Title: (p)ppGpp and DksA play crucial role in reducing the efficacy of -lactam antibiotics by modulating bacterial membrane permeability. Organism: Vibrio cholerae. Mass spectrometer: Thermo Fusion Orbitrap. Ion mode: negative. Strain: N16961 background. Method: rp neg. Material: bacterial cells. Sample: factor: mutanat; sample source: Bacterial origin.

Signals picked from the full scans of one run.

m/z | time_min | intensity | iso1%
515.014 | 10.60 | 6.9e3 | -
235.000 | 10.60 | 6.6e3 | -
347.014 | 10.60 | 6.4e3 | -
287.013 | 10.60 | 6.2e3 | -
205.009 | 10.60 | 6.2e3 | -
229.108 | 10.60 | 6.0e3 | -
409.011 | 10.60 | 5.7e3 | -
251.093 | 10.63 | 1.7e4 | -
387.115 | 10.63 | 8.7e3 | -
137.035 | 10.63 | 6.3e3 | -
495.008 | 10.63 | 5.9e3 | -
762.462 | 10.63 | 5.5e3 | -
672.469 | 10.66 | 6.5e3 | -
515.131 | 10.69 | 1.2e4 | -
337.275 | 10.72 | 3.3e4 | -
311.102 | 10.72 | 3.2e4 | 19
369.127 | 10.72 | 3.0e4 | -
311.239 | 10.72 | 2.7e4 | -
311.227 | 10.72 | 2.0e4 | -
309.718 | 10.72 | 2.0e4 | -
312.630 | 10.72 | 1.9e4 | -
343.156 | 10.72 | 1.3e4 | -
441.127 | 10.72 | 1.2e4 | -
371.124 | 10.72 | 8.5e3 | -
153.868 | 10.72 | 6.6e3 | -
395.130 | 10.72 | 5.5e3 | -
183.012 | 10.75 | 2.3e4 | -
645.327 | 10.75 | 2.2e4 | -
77.917 | 10.75 | 1.2e4 | -
623.345 | 10.75 | 1.2e4 | -
409.263 | 10.75 | 9.2e3 | -
425.149 | 10.75 | 8.8e3 | -
311.105 | 10.78 | 2.7e4 | -
311.231 | 10.78 | 1.8e4 | -
421.188 | 10.78 | 1.7e4 | -
431.558 | 10.78 | 5.6e3 | -
309.712 | 10.81 | 2.3e4 | -
312.635 | 10.81 | 2.3e4 | -
321.210 | 10.81 | 1.4e4 | -
974.653 | 10.84 | 2.3e4 | 63
311.098 | 10.84 | 2.1e4 | -
751.488 | 10.84 | 1.2e4 | -
998.654 | 10.84 | 1.1e4 | -
327.164 | 10.84 | 1.1e4 | -
800.457 | 10.84 | 7.2e3 | -
631.020 | 10.84 | 6.7e3 | -
335.169 | 10.84 | 6.1e3 | -
822.452 | 10.87 | 1.2e4 | -
648.461 | 10.87 | 9.8e3 | -
705.472 | 10.87 | 9.0e3 | -
598.517 | 10.87 | 8.7e3 | -
329.004 | 10.87 | 6.1e3 | -
290.987 | 10.87 | 5.3e3 | -
367.003 | 10.87 | 4.7e3 | -
674.476 | 10.90 | 3.2e4 | 39
483.292 | 10.90 | 1.1e4 | -
433.012 | 10.90 | 9.3e3 | -
418.996 | 10.90 | 9.3e3 | -
449.006 | 10.90 | 8.6e3 | -
447.008 | 10.90 | 6.5e3 | -
394.995 | 10.90 | 6.3e3 | -
529.011 | 10.90 | 6.0e3 | -
563.032 | 10.90 | 6.0e3 | -
285.017 | 10.90 | 5.8e3 | -
380.999 | 10.90 | 5.8e3 | -
221.004 | 10.90 | 5.7e3 | -
392.997 | 10.90 | 5.2e3 | -
510.292 | 10.90 | 5.1e3 | -
743.488 | 10.90 | 5.0e3 | -
540.992 | 10.90 | 4.9e3 | -
400.985 | 10.90 | 4.8e3 | -
143.035 | 10.90 | 4.3e3 | -
236.979 | 10.90 | 4.2e3 | -
798.452 | 10.93 | 2.7e4 | 56
389.210 | 10.93 | 1.0e4 | -
420.992 | 10.93 | 9.7e3 | -
272.997 | 10.93 | 8.9e3 | -
437.004 | 10.93 | 7.8e3 | -
397.011 | 10.93 | 7.5e3 | -
207.103 | 10.93 | 7.5e3 | -
749.473 | 10.93 | 6.9e3 | -
509.004 | 10.93 | 6.5e3 | -
565.048 | 10.93 | 6.4e3 | -
645.018 | 10.93 | 5.3e3 | -
231.006 | 10.93 | 5.0e3 | -
563.015 | 10.93 | 5.0e3 | -
295.001 | 10.93 | 4.9e3 | -
92.996 | 10.93 | 4.7e3 | -
725.473 | 10.96 | 2.3e4 | 38
720.437 | 10.96 | 1.1e4 | -
253.011 | 10.96 | 7.3e3 | -
348.993 | 10.96 | 7.2e3 | -
399.026 | 10.96 | 6.8e3 | -
667.039 | 10.96 | 6.4e3 | -
252.991 | 10.96 | 6.2e3 | -
483.045 | 10.96 | 5.8e3 | -
561.017 | 10.96 | 5.5e3 | -
595.022 | 10.96 | 5.1e3 | -
545.025 | 10.96 | 5.0e3 | -
683.032 | 10.96 | 4.9e3 | -
337.029 | 10.98 | 1.5e4 | -
729.452 | 10.98 | 8.2e3 | -
439.002 | 10.98 | 6.5e3 | -
88.004 | 10.98 | 6.0e3 | -
317.003 | 10.98 | 5.8e3 | -
242.986 | 10.98 | 5.6e3 | -
141.017 | 10.98 | 5.0e3 | -
255.006 | 10.98 | 4.9e3 | -
415.021 | 10.98 | 4.7e3 | -
700.492 | 11.01 | 1.5e4 | -
484.276 | 11.01 | 6.8e3 | -
565.011 | 11.01 | 6.8e3 | -
195.005 | 11.01 | 4.9e3 | -
529.305 | 11.04 | 2.9e4 | -
325.256 | 11.04 | 2.7e4 | -
321.221 | 11.04 | 2.2e4 | -
401.042 | 11.04 | 4.8e3 | -
323.629 | 11.07 | 3.4e4 | -
325.121 | 11.07 | 1.4e4 | -
573.332 | 11.07 | 1.3e4 | -
325.528 | 11.07 | 7.5e3 | -
437.283 | 11.07 | 6.9e3 | -
112.439 | 11.07 | 5.6e3 | -
326.751 | 11.10 | 3.3e4 | -
325.259 | 11.10 | 3.0e4 | -
328.192 | 11.10 | 2.1e4 | -
728.449 | 11.10 | 1.9e4 | -
325.252 | 11.10 | 1.9e4 | -
986.654 | 11.10 | 8.2e3 | 58
324.840 | 11.10 | 7.2e3 | -
81.421 | 11.13 | 1.1e4 | -
651.376 | 11.13 | 7.6e3 | -
410.236 | 11.13 | 6.6e3 | -
155.865 | 11.13 | 5.5e3 | -
79.515 | 11.13 | 4.4e3 | -
341.179 | 11.16 | 1.6e4 | -
323.635 | 11.16 | 1.6e4 | -
326.745 | 11.16 | 1.6e4 | -
673.358 | 11.16 | 1.2e4 | -
455.142 | 11.16 | 1.0e4 | -
325.240 | 11.19 | 2.8e4 | -
410.162 | 11.19 | 2.2e4 | -
383.143 | 11.19 | 1.6e4 | -
439.165 | 11.19 | 1.1e4 | -
666.060 | 11.19 | 1.1e4 | -
529.147 | 11.19 | 7.4e3 | -
701.496 | 11.19 | 7.3e3 | -
814.494 | 11.19 | 7.1e3 | -
855.462 | 11.19 | 6.9e3 | -
873.490 | 11.19 | 6.7e3 | -
761.459 | 11.22 | 1.4e4 | -
127.001 | 11.22 | 9.8e3 | -
676.457 | 11.22 | 5.7e3 | -
743.487 | 11.22 | 5.5e3 | -
671.466 | 11.25 | 2.1e4 | 43
785.459 | 11.25 | 9.8e3 | -
704.487 | 11.25 | 9.7e3 | -
344.979 | 11.25 | 8.1e3 | -
499.020 | 11.25 | 6.6e3 | -
447.027 | 11.25 | 6.5e3 | -
481.029 | 11.25 | 6.1e3 | -
900.502 | 11.25 | 6.1e3 | -
699.497 | 11.25 | 5.9e3 | -
822.452 | 11.25 | 5.8e3 | -
659.466 | 11.25 | 5.7e3 | -
702.508 | 11.28 | 2.5e4 | 44
665.440 | 11.28 | 2.3e4 | 37
749.525 | 11.28 | 2.1e4 | -
759.518 | 11.28 | 2.0e4 | 41
435.211 | 11.28 | 1.8e4 | -
777.596 | 11.28 | 1.7e4 | 63
335.014 | 11.28 | 1.0e4 | -
336.993 | 11.28 | 1.0e4 | -
367.020 | 11.28 | 9.2e3 | -
819.515 | 11.28 | 9.1e3 | -
850.484 | 11.28 | 8.3e3 | -
104.954 | 11.28 | 8.0e3 | -
465.305 | 11.28 | 7.2e3 | -
287.012 | 11.28 | 6.5e3 | -
229.108 | 11.28 | 6.0e3 | -
306.983 | 11.28 | 6.0e3 | -
90.995 | 11.28 | 5.8e3 | -
324.991 | 11.28 | 5.5e3 | -
565.048 | 11.28 | 5.4e3 | -
255.006 | 11.28 | 5.4e3 | -
351.045 | 11.28 | 5.3e3 | -
273.017 | 11.31 | 2.6e4 | -
673.482 | 11.31 | 1.6e4 | -
218.989 | 11.31 | 1.2e4 | -
162.999 | 11.31 | 1.2e4 | -
702.433 | 11.31 | 1.1e4 | -
380.999 | 11.31 | 7.6e3 | -
515.014 | 11.31 | 7.4e3 | -
287.033 | 11.31 | 7.3e3 | -
445.012 | 11.31 | 7.1e3 | -
274.996 | 11.31 | 7.1e3 | -
159.066 | 11.31 | 6.7e3 | -
599.014 | 11.31 | 6.6e3 | -
205.009 | 11.31 | 6.5e3 | -
246.981 | 11.31 | 6.5e3 | -
732.519 | 11.31 | 6.4e3 | -
497.024 | 11.31 | 6.3e3 | -
325.010 | 11.31 | 6.3e3 | -
470.988 | 11.31 | 6.2e3 | -
339.007 | 11.31 | 6.1e3 | -
295.137 | 11.31 | 5.8e3 | -
511.002 | 11.31 | 5.7e3 | -
463.022 | 11.31 | 5.6e3 | -
469.010 | 11.31 | 5.1e3 | -
234.984 | 11.31 | 5.1e3 | -
631.020 | 11.31 | 4.9e3 | -
307.195 | 11.34 | 2.9e4 | -
187.942 | 11.34 | 2.1e4 | -
190.994 | 11.34 | 1.1e4 | -
206.989 | 11.34 | 1.1e4 | -
271.001 | 11.34 | 1.0e4 | -
303.007 | 11.34 | 9.3e3 | -
419.032 | 11.34 | 9.0e3 | -
365.004 | 11.34 | 8.9e3 | -
230.986 | 11.34 | 8.8e3 | -
369.035 | 11.34 | 8.4e3 | -
103.003 | 11.34 | 8.1e3 | -
91.013 | 11.34 | 8.1e3 | -
208.984 | 11.34 | 8.1e3 | -
343.000 | 11.34 | 7.8e3 | -
583.039 | 11.34 | 7.3e3 | -
579.027 | 11.34 | 7.0e3 | -
317.003 | 11.34 | 7.0e3 | -
174.999 | 11.34 | 7.0e3 | -
92.008 | 11.34 | 6.8e3 | -
397.011 | 11.34 | 6.7e3 | -
432.992 | 11.34 | 6.5e3 | -
502.995 | 11.34 | 6.3e3 | -
431.032 | 11.34 | 6.3e3 | -
220.984 | 11.34 | 6.1e3 | -
430.996 | 11.34 | 6.0e3 | -
529.030 | 11.34 | 5.8e3 | -
161.045 | 11.34 | 5.4e3 | -
559.021 | 11.34 | 4.7e3 | -
223.020 | 11.37 | 1.8e4 | -
353.004 | 11.37 | 1.6e4 | -
245.002 | 11.37 | 1.6e4 | -
191.014 | 11.37 | 1.5e4 | -
555.007 | 11.37 | 1.3e4 | -
351.009 | 11.37 | 1.3e4 | -
250.995 | 11.37 | 1.2e4 | -
451.002 | 11.37 | 1.0e4 | -
289.008 | 11.37 | 9.1e3 | -
449.023 | 11.37 | 8.7e3 | -
227.011 | 11.37 | 8.6e3 | -
349.206 | 11.37 | 8.6e3 | -
171.066 | 11.37 | 8.6e3 | -
581.006 | 11.37 | 8.2e3 | -
415.021 | 11.37 | 7.2e3 | -
437.003 | 11.37 | 6.5e3 | -
301.012 | 11.37 | 6.4e3 | -
267.006 | 11.37 | 6.4e3 | -
429.017 | 11.37 | 6.3e3 | -
547.021 | 11.37 | 5.8e3 | -
349.013 | 11.37 | 5.4e3 | -
615.008 | 11.37 | 4.8e3 | -
387.026 | 11.40 | 1.7e4 | -
212.996 | 11.40 | 1.3e4 | -
383.015 | 11.40 | 1.1e4 | -
279.007 | 11.40 | 9.3e3 | -
481.013 | 11.40 | 7.9e3 | -
465.018 | 11.40 | 7.9e3 | -
597.018 | 11.40 | 7.8e3 | -
204.993 | 11.40 | 7.7e3 | -
314.988 | 11.40 | 7.1e3 | -
540.992 | 11.40 | 7.0e3 | -
389.005 | 11.40 | 6.5e3 | -
143.035 | 11.40 | 6.4e3 | -
426.982 | 11.40 | 6.1e3 | -
547.002 | 11.40 | 5.9e3 | -
613.012 | 11.40 | 5.6e3 | -
204.989 | 11.40 | 5.6e3 | -
627.028 | 11.40 | 5.4e3 | -
274.993 | 11.40 | 5.3e3 | -
127.015 | 11.40 | 4.9e3 | -
305.023 | 11.43 | 1.6e4 | -
674.476 | 11.43 | 1.5e4 | 57
531.009 | 11.43 | 7.7e3 | -
205.029 | 11.43 | 7.4e3 | -
466.996 | 11.43 | 6.5e3 | -
595.022 | 11.43 | 6.5e3 | -
531.027 | 11.43 | 5.6e3 | -
495.008 | 11.43 | 4.9e3 | -
617.004 | 11.43 | 4.6e3 | -
269.212 | 11.46 | 7.9e3 | -
351.200 | 11.46 | 7.7e3 | -
669.017 | 11.46 | 6.6e3 | -
257.002 | 11.46 | 5.7e3 | -
339.122 | 11.49 | 2.3e4 | -
387.267 | 11.49 | 2.1e4 | -
339.279 | 11.49 | 1.5e4 | -
692.504 | 11.49 | 1.4e4 | -
339.273 | 11.49 | 1.2e4 | -
354.219 | 11.49 | 9.5e3 | -
337.549 | 11.49 | 8.8e3 | -
340.863 | 11.49 | 8.1e3 | -
317.023 | 11.49 | 6.3e3 | -
144.066 | 11.49 | 5.4e3 | -
411.008 | 11.49 | 5.1e3 | -
333.018 | 11.52 | 7.8e3 | -
88.004 | 11.52 | 5.7e3 | -
563.015 | 11.52 | 5.2e3 | -
134.894 | 11.55 | 2.4e4 | -
388.986 | 11.55 | 8.9e3 | -
117.108 | 11.55 | 6.5e3 | -
529.011 | 11.55 | 4.6e3 | -
340.869 | 11.58 | 1.9e4 | -
294.982 | 11.58 | 1.9e4 | -
339.129 | 11.58 | 1.3e4 | -
355.195 | 11.58 | 1.0e4 | -
136.892 | 11.58 | 9.2e3 | -
265.011 | 11.58 | 7.2e3 | -
416.999 | 11.58 | 6.8e3 | -
334.995 | 11.58 | 6.7e3 | -
186.999 | 11.58 | 6.4e3 | -
349.013 | 11.58 | 6.1e3 | -
431.015 | 11.58 | 5.9e3 | -
211.000 | 11.60 | 8.1e3 | -
329.004 | 11.60 | 6.0e3 | -
497.005 | 11.60 | 5.7e3 | -
400.985 | 11.60 | 5.7e3 | -
662.467 | 11.63 | 2.0e4 | -
339.276 | 11.63 | 1.8e4 | -
91.014 | 11.63 | 1.1e4 | -
688.714 | 11.63 | 7.6e3 | -
548.999 | 11.63 | 6.6e3 | -
483.045 | 11.63 | 5.9e3 | -
178.994 | 11.63 | 5.2e3 | -
367.231 | 11.66 | 1.9e4 | -
788.418 | 11.66 | 1.8e4 | 54
660.369 | 11.66 | 1.5e4 | -
591.413 | 11.66 | 1.4e4 | -
475.175 | 11.66 | 1.2e4 | -
319.003 | 11.66 | 1.2e4 | -
286.996 | 11.66 | 1.0e4 | -
572.998 | 11.66 | 8.3e3 | -
233.004 | 11.66 | 7.7e3 | -
173.003 | 11.66 | 7.4e3 | -
399.010 | 11.66 | 6.1e3 | -
371.015 | 11.66 | 5.8e3 | -
574.423 | 11.69 | 2.3e4 | -
469.158 | 11.69 | 1.9e4 | -
424.178 | 11.69 | 1.4e4 | -
200.998 | 11.69 | 1.2e4 | -
501.036 | 11.69 | 8.5e3 | -
224.999 | 11.69 | 6.3e3 | -
493.011 | 11.69 | 6.1e3 | -
454.994 | 11.69 | 5.3e3 | -
802.473 | 11.72 | 2.1e4 | 53
730.504 | 11.72 | 2.0e4 | 45
293.176 | 11.72 | 1.1e4 | -
224.996 | 11.72 | 1.0e4 | -
717.529 | 11.72 | 9.4e3 | -
418.996 | 11.72 | 9.1e3 | -
813.491 | 11.72 | 8.9e3 | -
318.982 | 11.72 | 8.8e3 | -
269.006 | 11.72 | 7.5e3 | -
772.454 | 11.72 | 6.8e3 | -
146.987 | 11.72 | 6.8e3 | -
533.042 | 11.72 | 5.2e3 | -
746.452 | 11.76 | 3.1e4 | 44
98.939 | 11.76 | 2.1e4 | -
117.919 | 11.76 | 2.1e4 | -
173.926 | 11.76 | 2.0e4 | -
728.449 | 11.76 | 1.5e4 | -
320.998 | 11.76 | 1.4e4 | -
94.995 | 11.76 | 1.2e4 | -
268.986 | 11.76 | 1.2e4 | -
283.001 | 11.76 | 1.2e4 | -
102.932 | 11.76 | 1.1e4 | -
222.984 | 11.76 | 1.1e4 | -
170.987 | 11.76 | 1.1e4 | -
141.056 | 11.76 | 1.1e4 | -
304.987 | 11.76 | 1.0e4 | -
272.981 | 11.76 | 9.8e3 | -
417.017 | 11.76 | 9.1e3 | -
870.460 | 11.76 | 8.2e3 | -
128.997 | 11.76 | 7.5e3 | -
252.991 | 11.76 | 7.5e3 | -
229.108 | 11.76 | 6.4e3 | -
92.996 | 11.76 | 6.1e3 | -
426.982 | 11.76 | 5.9e3 | -
236.996 | 11.76 | 5.4e3 | -
380.160 | 11.76 | 5.2e3 | -
782.496 | 11.78 | 3.1e4 | 50
773.471 | 11.78 | 2.3e4 | 37
168.989 | 11.78 | 2.0e4 | -
82.954 | 11.78 | 1.9e4 | -
218.989 | 11.78 | 1.7e4 | -
892.455 | 11.78 | 1.1e4 | -
386.990 | 11.78 | 1.1e4 | -
401.006 | 11.78 | 1.1e4 | -
118.927 | 11.78 | 1.1e4 | -
808.422 | 11.78 | 9.8e3 | -
288.992 | 11.78 | 9.0e3 | -
